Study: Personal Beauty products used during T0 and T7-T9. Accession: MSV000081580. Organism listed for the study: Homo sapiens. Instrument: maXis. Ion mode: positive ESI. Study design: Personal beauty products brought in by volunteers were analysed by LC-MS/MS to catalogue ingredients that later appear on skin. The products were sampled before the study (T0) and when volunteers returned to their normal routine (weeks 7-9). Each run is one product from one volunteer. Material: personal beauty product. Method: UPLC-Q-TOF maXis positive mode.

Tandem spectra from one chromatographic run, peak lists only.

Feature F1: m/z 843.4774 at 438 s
223.169 = 33, 261.106 = 26, 286.962 = 32, 326.903 = 29, 333.143 = 28, 334.142 = 27, 354.098 = 30, 533.323 = 100, 534.324 = 57, 549.281 = 34, 570.775 = 36, 596.987 = 28, 600.763 = 38, 634.969 = 29, 656.229 = 28, 755.680 = 29, 758.722 = 27, 836.463 = 37

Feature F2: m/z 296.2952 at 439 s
111.084 = 39, 115.054 = 31, 129.110 = 49, 130.106 = 27, 135.043 = 25, 156.962 = 29, 184.172 = 56, 192.949 = 50, 197.057 = 26, 232.935 = 27, 257.151 = 32, 261.212 = 25, 275.267 = 31, 276.945 = 36, 277.137 = 29, 279.242 = 29, 293.699 = 27, 296.295 = 100

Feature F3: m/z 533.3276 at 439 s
125.032 = 48, 181.973 = 47, 183.095 = 40, 222.938 = 45, 227.200 = 57, 253.207 = 47, 278.240 = 100, 285.036 = 33, 333.147 = 69, 350.944 = 36, 356.733 = 43, 422.038 = 34, 445.121 = 50, 448.824 = 55, 451.152 = 31, 510.065 = 40, 518.255 = 27, 531.376 = 32

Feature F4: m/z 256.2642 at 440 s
102.090 = 7, 116.101 = 3, 126.967 = 5, 127.112 = 7, 135.039 = 6, 140.072 = 5, 144.139 = 5, 179.101 = 7, 196.872 = 6, 205.082 = 7, 214.044 = 8, 216.962 = 4, 222.905 = 8, 225.188 = 8, 238.244 = 5, 246.149 = 10, 254.762 = 5, 256.263 = 100

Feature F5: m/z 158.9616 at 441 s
90.949 = 93, 96.970 = 82, 118.944 = 90, 124.049 = 100, 128.955 = 49, 135.969 = 100, 141.961 = 41, 153.975 = 65

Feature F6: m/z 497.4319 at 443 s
154.088 = 15, 182.081 = 100, 183.087 = 14, 199.108 = 20, 214.975 = 14, 256.151 = 13, 272.244 = 18, 273.181 = 24, 311.160 = 14, 311.231 = 28, 369.296 = 16, 385.305 = 13, 395.225 = 13, 403.149 = 32, 423.368 = 15, 471.173 = 14, 477.255 = 14, 497.433 = 74

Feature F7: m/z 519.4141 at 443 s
203.939 = 22, 209.079 = 12, 211.050 = 22, 217.959 = 13, 311.167 = 11, 348.650 = 20, 351.216 = 13, 363.247 = 13, 381.323 = 15, 392.282 = 12, 407.166 = 20, 407.303 = 11, 457.274 = 15, 463.335 = 13, 474.211 = 18, 475.429 = 11, 517.377 = 15, 519.415 = 100

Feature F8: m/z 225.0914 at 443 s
90.977 = 58, 126.960 = 53, 132.965 = 26, 163.047 = 62, 169.949 = 42, 171.076 = 51, 179.986 = 72, 184.983 = 38, 185.034 = 28, 193.069 = 100, 195.036 = 62, 197.971 = 26, 200.981 = 32, 202.014 = 47, 202.074 = 68, 209.082 = 43, 218.972 = 28, 222.063 = 56

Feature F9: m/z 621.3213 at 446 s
135.045 = 32, 161.095 = 19, 174.849 = 6, 262.138 = 5, 307.102 = 5, 310.210 = 7, 311.165 = 100, 311.205 = 10, 312.166 = 29, 313.176 = 7, 333.148 = 18, 334.147 = 6, 345.129 = 5, 368.113 = 5, 455.987 = 5, 480.457 = 5, 527.752 = 6, 618.047 = 5

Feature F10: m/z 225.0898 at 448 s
89.862 = 24, 111.116 = 40, 155.074 = 60, 159.096 = 60, 161.093 = 10, 162.999 = 33, 168.045 = 42, 175.062 = 100, 182.980 = 40, 200.972 = 7, 201.971 = 31, 202.998 = 46, 212.143 = 38

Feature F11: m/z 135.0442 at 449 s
115.968 = 51, 116.964 = 57, 135.046 = 100

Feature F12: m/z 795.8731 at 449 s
311.168 = 74, 312.170 = 47, 333.136 = 32, 335.171 = 28, 340.139 = 29, 348.145 = 38, 349.107 = 47, 367.124 = 42, 385.133 = 29, 387.137 = 30, 403.140 = 30, 485.215 = 100, 485.709 = 29, 486.222 = 32, 488.223 = 30, 659.269 = 29, 660.263 = 38, 677.262 = 39

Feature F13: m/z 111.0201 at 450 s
87.003 = 100, 88.006 = 73, 93.037 = 67, 98.012 = 85, 98.034 = 81, 99.016 = 72, 103.939 = 21

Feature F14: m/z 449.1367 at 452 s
139.037 = 31, 191.045 = 37, 250.983 = 38, 267.076 = 33, 268.998 = 43, 287.026 = 47, 295.053 = 42, 325.044 = 46, 368.084 = 37, 369.082 = 32, 370.086 = 42, 401.099 = 100, 402.108 = 37, 406.110 = 32, 416.043 = 32, 426.123 = 81, 427.127 = 40, 428.118 = 83

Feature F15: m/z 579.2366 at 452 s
139.043 = 50, 140.045 = 31, 211.975 = 38, 240.989 = 33, 284.986 = 74, 299.971 = 63, 304.005 = 46, 312.978 = 64, 313.981 = 30, 314.978 = 36, 329.983 = 100, 330.985 = 66, 332.985 = 69, 454.103 = 40, 456.112 = 31, 457.100 = 32, 553.894 = 49, 579.234 = 47

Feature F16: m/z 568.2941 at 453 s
168.042 = 68, 195.943 = 62, 205.820 = 62, 212.954 = 64, 213.003 = 91, 227.203 = 72, 227.233 = 94, 235.121 = 69, 255.240 = 67, 283.251 = 72, 289.037 = 59, 311.165 = 100, 333.137 = 75, 349.107 = 73, 381.451 = 69, 456.373 = 60, 466.116 = 80, 525.503 = 74

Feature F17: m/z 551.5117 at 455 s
139.037 = 26, 226.218 = 100, 237.095 = 23, 284.902 = 23, 289.903 = 20, 311.165 = 32, 329.976 = 36, 330.981 = 23, 385.132 = 25, 385.461 = 24, 416.964 = 27, 425.233 = 21, 426.206 = 22, 527.984 = 21, 528.991 = 24, 537.516 = 21, 539.296 = 30, 548.378 = 21

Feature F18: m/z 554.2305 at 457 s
124.076 = 12, 133.091 = 11, 226.216 = 23, 267.982 = 16, 284.984 = 20, 285.994 = 19, 298.961 = 14, 299.970 = 17, 304.003 = 12, 312.979 = 23, 314.976 = 28, 329.983 = 100, 330.981 = 15, 426.123 = 12, 442.108 = 27, 443.119 = 23, 551.510 = 13, 554.231 = 18

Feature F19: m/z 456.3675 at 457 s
133.084 = 75, 140.042 = 75, 189.116 = 71, 199.133 = 100, 203.097 = 72, 230.094 = 66, 231.257 = 68, 247.254 = 68, 271.058 = 81, 288.841 = 66, 297.047 = 71, 311.156 = 91, 333.288 = 71, 342.166 = 76, 348.138 = 90, 374.063 = 68, 434.101 = 63, 434.987 = 66

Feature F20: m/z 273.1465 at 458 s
95.080 = 100, 165.969 = 88, 216.005 = 19, 251.000 = 61

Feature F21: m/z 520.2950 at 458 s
86.097 = 41, 139.038 = 100, 189.004 = 51, 195.998 = 39, 209.090 = 38, 255.242 = 34, 321.067 = 41, 333.017 = 41, 341.203 = 37, 370.099 = 38, 381.333 = 39, 394.246 = 37, 395.213 = 41, 395.729 = 37, 407.712 = 36, 410.334 = 40, 415.723 = 43, 487.147 = 40

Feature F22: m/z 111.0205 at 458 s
86.918 = 79, 87.002 = 86, 99.998 = 30, 109.022 = 100

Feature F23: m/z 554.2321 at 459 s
121.030 = 22, 122.029 = 25, 139.038 = 100, 188.106 = 31, 194.087 = 21, 195.036 = 21, 213.009 = 21, 226.952 = 22, 311.158 = 21, 314.984 = 30, 332.994 = 34, 334.998 = 23, 403.161 = 22, 405.051 = 22, 424.181 = 25, 529.558 = 22, 529.993 = 26, 552.513 = 38

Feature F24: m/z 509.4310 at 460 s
166.085 = 37, 167.086 = 8, 194.083 = 100, 195.085 = 17, 211.108 = 6, 323.231 = 10, 324.240 = 4, 397.307 = 13, 435.358 = 8, 509.431 = 58

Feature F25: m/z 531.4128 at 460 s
91.051 = 5, 119.085 = 6, 162.096 = 6, 163.080 = 6, 193.148 = 5, 230.098 = 5, 231.085 = 5, 234.078 = 6, 249.117 = 5, 263.131 = 5, 285.093 = 5, 307.170 = 5, 419.285 = 14, 420.772 = 6, 475.806 = 6, 476.370 = 6, 529.384 = 5, 531.411 = 100

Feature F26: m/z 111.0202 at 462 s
82.966 = 12, 87.031 = 43, 94.040 = 68, 96.006 = 55, 97.003 = 12, 98.004 = 100, 99.014 = 64, 100.891 = 23, 111.019 = 43

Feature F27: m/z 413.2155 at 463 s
83.088 = 29, 125.130 = 51, 126.153 = 27, 132.993 = 27, 139.040 = 27, 176.026 = 29, 176.988 = 30, 177.011 = 45, 194.994 = 40, 213.007 = 100, 227.134 = 32, 236.029 = 30, 259.032 = 39, 261.228 = 32, 307.168 = 29, 313.200 = 27, 333.026 = 51, 385.137 = 28

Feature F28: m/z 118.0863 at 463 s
117.961 = 17, 118.086 = 100

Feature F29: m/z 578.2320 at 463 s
207.094 = 29, 213.006 = 33, 218.005 = 29, 289.027 = 33, 298.962 = 61, 302.990 = 29, 304.000 = 37, 309.276 = 28, 312.982 = 49, 328.987 = 28, 329.985 = 100, 334.164 = 32, 347.993 = 28, 352.958 = 29, 357.221 = 35, 406.721 = 33, 441.016 = 37, 457.125 = 34

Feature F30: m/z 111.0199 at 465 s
79.016 = 74, 87.005 = 85, 88.023 = 70, 88.999 = 75, 91.008 = 99, 97.012 = 84, 98.004 = 86, 99.013 = 68, 100.012 = 74, 101.011 = 99, 106.017 = 89, 108.986 = 22, 109.026 = 100, 109.140 = 25
